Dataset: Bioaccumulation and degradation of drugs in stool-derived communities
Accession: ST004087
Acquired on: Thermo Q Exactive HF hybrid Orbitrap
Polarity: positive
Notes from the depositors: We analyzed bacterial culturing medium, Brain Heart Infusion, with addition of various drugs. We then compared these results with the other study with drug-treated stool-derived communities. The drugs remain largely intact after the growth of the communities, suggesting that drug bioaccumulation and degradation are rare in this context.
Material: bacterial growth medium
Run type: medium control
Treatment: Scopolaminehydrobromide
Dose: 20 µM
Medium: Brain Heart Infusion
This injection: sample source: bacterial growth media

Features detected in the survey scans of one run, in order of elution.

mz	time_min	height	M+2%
608.2964	2.73	3.9e5	-
540.3177	2.73	3.7e5	-
349.1612	2.73	3.6e5	-
354.2137	2.73	3.6e5	-
357.1770	2.74	4.0e6	-
91.5521	2.74	2.6e6	-
528.2664	2.74	2.4e6	-
110.0715	2.74	2.0e6	-
212.1758	2.74	1.7e6	-
91.5540	2.74	1.7e6	-
362.1922	2.74	1.5e6	-
416.2868	2.74	1.5e6	-
251.1503	2.74	1.5e6	-
501.2670	2.74	1.3e6	-
559.3275	2.74	1.0e6	-
516.2668	2.74	9.5e5	-
338.1354	2.74	7.4e5	-
471.2565	2.74	7.0e5	-
386.2033	2.74	7.0e5	-
393.2500	2.74	7.0e5	-
269.1242	2.74	6.5e5	-
496.7620	2.74	5.7e5	-
406.1823	2.74	5.5e5	-
166.0609	2.74	5.5e5	-
354.0790	2.74	5.5e5	-
241.1296	2.74	5.1e5	-
288.1666	2.74	5.1e5	-
280.1675	2.74	4.8e5	-
567.2750	2.74	4.7e5	-
91.8030	2.74	4.3e5	-
472.2045	2.74	4.1e5	-
123.0555	2.74	3.7e5	-
234.1239	2.74	3.6e5	-
388.1954	2.74	3.5e5	-
286.1760	2.74	3.5e5	-
348.2262	2.74	3.4e5	-
266.1864	2.75	4.4e6	-
310.1399	2.75	3.0e6	-
157.0972	2.75	1.8e6	-
595.3202	2.75	1.6e6	-
316.1506	2.75	1.2e6	-
129.1024	2.75	1.2e6	-
478.2301	2.75	1.2e6	-
275.1352	2.75	1.1e6	-
284.1220	2.75	9.3e5	-
64.7019	2.75	7.2e5	-
430.3025	2.75	7.0e5	-
223.1554	2.75	6.1e5	-
638.4234	2.75	6.0e5	-
322.1433	2.75	5.8e5	-
377.2216	2.75	4.8e5	-
291.6659	2.75	4.5e5	-
352.1981	2.75	3.5e5	-
373.1361	2.75	3.3e5	-
263.1141	2.75	1.1e6	-
543.2776	2.75	1.1e6	-
361.2084	2.75	1.1e6	-
375.2392	2.75	8.7e5	-
562.2726	2.75	7.3e5	-
515.2834	2.75	6.3e5	-
279.1452	2.75	5.7e5	-
242.1248	2.75	5.4e5	-
474.3290	2.75	5.2e5	-
661.2860	2.75	4.1e5	-
484.2407	2.75	3.7e5	-
592.3085	2.75	3.4e5	-
484.2664	2.75	3.3e5	-
359.2654	2.76	3.7e6	-
573.3144	2.76	2.1e6	-
231.1108	2.76	1.5e6	-
179.1285	2.76	1.0e6	-
659.3359	2.76	9.5e5	-
438.2539	2.76	8.0e5	-
370.2087	2.76	7.5e5	-
363.1871	2.76	5.2e5	-
265.1297	2.76	4.8e5	-
326.1347	2.76	4.6e5	-
142.0976	2.77	3.5e6	-
336.2282	2.77	3.4e6	-
345.2498	2.77	2.8e6	-
360.1501	2.77	2.2e6	-
422.2496	2.77	2.0e6	-
233.1497	2.77	1.8e6	-
357.2497	2.77	1.7e6	-
557.3661	2.77	1.7e6	-
687.3329	2.77	1.5e6	-
157.1529	2.77	1.4e6	-
287.1172	2.77	1.2e6	-
446.2247	2.77	1.1e6	-
404.7553	2.77	6.4e5	-
193.1317	2.77	5.5e5	-
654.8620	2.77	4.7e5	-
601.3190	2.77	4.5e5	-
144.0656	2.77	3.6e5	-
149.0267	2.77	4.0e6	-
368.2296	2.77	3.0e6	-
253.0933	2.77	2.8e6	-
304.1615	2.77	1.8e6	-
188.0352	2.77	1.6e6	-
357.1884	2.77	1.5e6	-
653.3617	2.77	1.5e6	-
722.3177	2.77	1.4e6	-
345.1768	2.77	1.3e6	-
180.0867	2.77	1.1e6	-
254.6478	2.77	1.1e6	-
432.2081	2.77	1.0e6	-
499.2588	2.77	9.2e5	-
218.1138	2.77	7.9e5	-
75.0268	2.77	7.9e5	-
167.0528	2.77	7.7e5	-
170.1653	2.77	7.3e5	-
334.1439	2.77	6.7e5	-
718.3614	2.77	6.6e5	-
647.3245	2.77	6.6e5	-
74.0241	2.77	6.3e5	-
319.7153	2.77	4.9e5	-
274.1763	2.77	4.9e5	-
368.1461	2.77	4.5e5	-
429.7315	2.77	3.7e5	-
340.1980	2.78	3.9e6	-
376.1715	2.78	3.0e6	-
364.1615	2.78	2.3e6	-
231.0976	2.78	2.1e6	-
383.2038	2.78	1.9e6	-
502.2509	2.78	1.6e6	-
487.2166	2.78	1.3e6	-
361.1981	2.78	1.3e6	-
328.6936	2.78	1.2e6	-
265.0851	2.78	1.1e6	-
303.1457	2.78	9.2e5	-
129.1388	2.78	6.3e5	-
253.1295	2.78	5.1e5	-
230.1862	2.79	4.4e6	-
389.2032	2.79	2.6e6	-
656.3802	2.79	2.5e6	-
263.1063	2.79	2.1e6	-
274.0920	2.79	2.0e6	-
423.2601	2.79	1.1e6	-
327.1662	2.79	8.2e5	-
333.1659	2.79	7.8e5	-
431.2313	2.79	5.3e5	-
184.0734	2.79	3.2e6	-
545.3076	2.79	2.8e6	-
519.2292	2.79	2.3e6	-
125.0002	2.79	2.0e6	-
64.7777	2.79	1.4e6	-
198.1237	2.79	1.4e6	-
612.3008	2.79	1.2e6	-
467.2613	2.79	1.0e6	-
64.7787	2.79	9.3e5	-
329.1948	2.79	8.8e5	-
296.0657	2.79	8.8e5	-
433.1929	2.79	8.2e5	-
650.3675	2.79	8.1e5	-
573.2876	2.79	7.3e5	-
98.9847	2.79	7.1e5	-
477.2196	2.80	2.0e6	-
259.2755	2.80	2.0e6	-
329.1822	2.80	1.9e6	-
256.9525	2.80	1.8e6	-
551.2865	2.80	1.4e6	-
408.1976	2.80	9.6e5	-
523.2260	2.80	9.0e5	-
442.2773	2.80	7.4e5	-
303.1549	2.80	7.0e5	-
390.7523	2.80	7.0e5	-
424.2192	2.80	6.6e5	-
449.2240	2.80	5.2e5	-
437.2509	2.80	3.2e6	-
109.0690	2.80	3.1e6	-
252.1709	2.80	2.4e6	-
83.0608	2.80	1.5e6	-
440.2258	2.80	1.1e6	-
239.1392	2.80	1.1e6	-
608.2958	2.80	9.6e5	-
360.2686	2.80	9.6e5	-
61.0317	2.80	9.1e5	-
780.4971	2.80	9.1e5	-
598.3921	2.80	8.1e5	-
349.1803	2.80	7.2e5	-
409.2445	2.80	7.0e5	-
61.0326	2.80	6.9e5	-
423.2352	2.80	6.5e5	-
447.2084	2.80	4.9e5	-
63.0638	2.80	4.6e5	-
516.3147	2.80	3.9e5	-
296.1600	2.80	3.8e5	-
333.1920	2.81	3.4e6	-
588.2991	2.81	2.0e6	-
362.1559	2.81	1.9e6	-
325.0431	2.81	1.6e6	-
428.2867	2.81	1.5e6	-
274.1397	2.81	1.3e6	-
192.0867	2.81	1.1e6	-
390.1986	2.81	8.9e5	-
660.3203	2.81	8.6e5	-
606.2613	2.81	8.5e5	-
227.1028	2.81	8.2e5	-
245.1262	2.81	7.6e5	-
65.0485	2.81	7.5e5	-
391.1822	2.81	7.0e5	-
430.2774	2.81	5.1e5	-
72.0511	2.81	4.7e5	-
338.1828	2.81	4.5e5	-
476.2357	2.81	3.8e5	-
116.0345	2.82	4.4e6	-
319.1401	2.82	2.3e6	-
302.1351	2.82	1.6e6	-
436.2409	2.82	1.6e6	-
398.2044	2.82	1.5e6	-
453.2456	2.82	1.4e6	-
155.0428	2.82	1.1e6	-
226.1550	2.82	8.9e5	-
359.1562	2.82	8.7e5	-
299.1007	2.82	8.1e5	-
377.2032	2.82	7.5e5	-
297.1080	2.82	6.8e5	-
243.1701	2.82	6.4e5	-
448.1829	2.82	6.2e5	-
65.0496	2.82	6.1e5	-
156.0769	2.82	6.1e5	-
72.0500	2.82	5.4e5	-
488.2537	2.82	5.1e5	-
248.1132	2.82	5.1e5	-
136.0618	2.82	4.8e5	-
631.3232	2.82	3.5e6	-
385.1290	2.82	3.2e6	-
151.0794	2.82	2.7e6	-
275.1252	2.82	1.7e6	-
199.0827	2.82	1.4e6	-
248.1242	2.82	1.2e6	-
134.0579	2.82	9.6e5	-
98.0240	2.82	7.3e5	-
74.0242	2.82	7.2e5	-
460.3133	2.82	7.1e5	-
70.0293	2.82	6.4e5	-
239.1504	2.82	6.2e5	-
486.2328	2.82	5.0e5	-
457.2409	2.82	4.7e5	-
171.0765	2.82	4.6e5	-
354.2023	2.82	3.9e5	-
63.2034	2.82	3.6e5	-
359.2403	2.83	4.2e6	-
188.1758	2.83	3.4e6	-
282.1184	2.83	2.9e6	-
389.2508	2.83	2.8e6	-
201.0870	2.83	2.4e6	-
620.2774	2.83	1.8e6	-
678.3212	2.83	1.8e6	-
149.0576	2.83	1.4e6	-
343.1727	2.83	1.4e6	-
189.0871	2.83	1.3e6	-
402.2714	2.83	1.2e6	-
393.2247	2.83	1.1e6	-
186.1237	2.83	9.0e5	-
131.0340	2.83	8.5e5	-
531.2770	2.83	8.4e5	-
647.3618	2.83	8.3e5	-
371.2407	2.83	8.1e5	-
509.2724	2.83	6.8e5	-
545.2566	2.83	6.2e5	-
504.2303	2.83	5.4e5	-
337.1608	2.83	4.4e5	-
144.1020	2.83	4.0e5	-
272.1243	2.83	3.7e5	-
203.1392	2.84	4.4e6	-
159.0765	2.84	4.4e6	-
301.1508	2.84	3.4e6	-
238.1551	2.84	2.9e6	-
566.2935	2.84	2.3e6	-
283.6504	2.84	2.0e6	-
364.1537	2.84	1.9e6	-
373.2559	2.84	1.3e6	-
419.1776	2.84	1.0e6	-
289.1509	2.84	1.0e6	-
359.1926	2.84	1.0e6	-
354.2138	2.84	9.9e5	-
218.1865	2.84	9.0e5	-
417.1984	2.84	6.4e5	-
388.2192	2.84	6.1e5	-
254.1501	2.84	4.9e5	-
422.2398	2.84	4.7e5	-
113.0712	2.84	4.6e5	-
446.2980	2.84	4.5e5	-
62.0606	2.84	3.9e5	-
204.0980	2.84	2.6e6	-
131.1293	2.84	2.1e6	-
458.2245	2.84	2.1e6	-
212.1394	2.84	1.7e6	-
415.1936	2.84	1.6e6	-
198.0527	2.84	1.5e6	-
379.2089	2.84	1.2e6	-
408.2342	2.84	1.2e6	-
365.2185	2.84	9.3e5	-
228.1706	2.84	6.8e5	-
232.1193	2.84	5.4e5	-
458.2973	2.84	5.4e5	-
99.3035	2.84	5.2e5	-
395.7451	2.84	4.5e5	-
238.0454	2.84	4.5e5	-
235.1192	2.84	4.0e5	-
99.3054	2.84	3.5e5	-
552.2304	2.85	4.5e6	-
326.1825	2.85	4.1e6	-
170.0925	2.85	4.0e6	-
274.2125	2.85	2.9e6	-
454.3027	2.85	2.7e6	-
227.6549	2.85	1.7e6	-
211.1078	2.85	1.4e6	-
447.2274	2.85	1.3e6	-
343.2342	2.85	1.2e6	-
446.2253	2.85	8.6e5	-
374.2037	2.85	8.1e5	-
232.1292	2.85	7.8e5	-
164.1289	2.85	6.7e5	-
272.1970	2.85	5.7e5	-
264.1688	2.85	5.0e5	-
189.1234	2.85	3.9e5	-
334.1610	2.86	4.4e6	-
290.1347	2.86	4.1e6	-
644.3074	2.86	3.6e6	-
341.2183	2.86	2.9e6	-
723.3646	2.86	2.6e6	-
713.4195	2.86	2.2e6	-
315.1663	2.86	1.7e6	-
403.2301	2.86	1.6e6	-
213.1711	2.86	1.4e6	-
278.1349	2.86	1.4e6	-
519.2931	2.86	1.3e6	-
511.2504	2.86	1.3e6	-
319.1501	2.86	1.2e6	-
351.2028	2.86	1.1e6	-
533.2674	2.86	9.0e5	-
131.3328	2.86	6.7e5	-
157.1337	2.86	6.4e5	-
372.1878	2.86	5.7e5	-
649.8637	2.86	5.3e5	-
251.6530	2.86	5.2e5	-
434.2248	2.86	5.2e5	-
427.2304	2.86	4.9e5	-
131.3358	2.86	4.7e5	-
488.3074	2.86	4.5e5	-
260.1608	2.86	4.0e5	-
582.2888	2.86	3.3e5	-
252.1079	2.86	3.6e6	-
463.2038	2.86	2.1e6	26
234.0973	2.86	2.0e6	-
387.1874	2.86	2.0e6	-
443.2183	2.86	2.0e6	-
348.0706	2.86	1.6e6	-
502.2987	2.86	1.3e6	-
428.2143	2.86	1.3e6	-
450.2574	2.86	1.0e6	-
409.2200	2.86	1.0e6	-
679.6846	2.86	9.1e5	-
507.2691	2.86	9.0e5	-
403.1822	2.86	8.8e5	-
214.6345	2.86	8.8e5	-
288.2280	2.86	8.8e5	-
485.2350	2.86	7.0e5	-
409.2447	2.86	6.3e5	-
596.3768	2.86	6.2e5	-
303.1741	2.86	5.9e5	-
268.1657	2.86	5.5e5	-
757.3748	2.86	5.2e5	-
473.3088	2.86	4.5e5	-
405.7818	2.86	4.4e5	-
147.1130	2.86	4.3e5	-
416.2140	2.87	2.5e6	-
428.2618	2.87	2.2e6	-
600.2988	2.87	2.0e6	-
442.7477	2.87	1.8e6	-
365.1055	2.87	1.3e6	-
267.1012	2.87	1.1e6	-
559.2720	2.87	1.0e6	-
358.1723	2.87	9.3e5	-
174.1602	2.87	8.6e5	-
325.1131	2.87	6.5e5	-
318.1297	2.87	6.4e5	-
373.1833	2.87	5.6e5	-
529.3344	2.87	5.6e5	-
377.1980	2.87	3.4e5	-
414.2712	2.88	3.4e6	-
405.1981	2.88	3.3e6	-
375.2354	2.88	2.7e6	-
661.3312	2.88	2.4e6	-
418.2662	2.88	1.7e6	-
398.2037	2.88	1.2e6	-
724.3150	2.88	1.2e6	-
300.1665	2.88	8.9e5	-
352.7265	2.88	6.1e5	-
318.2027	2.88	6.1e5	-
432.2820	2.88	5.1e5	-
488.2834	2.88	4.9e5	-
421.1929	2.88	4.2e5	-
223.0747	2.88	4.0e5	-
514.8162	2.88	3.6e5	-
90.0554	2.88	4.2e6	-
369.2497	2.88	4.1e6	-
357.2497	2.88	3.9e6	-
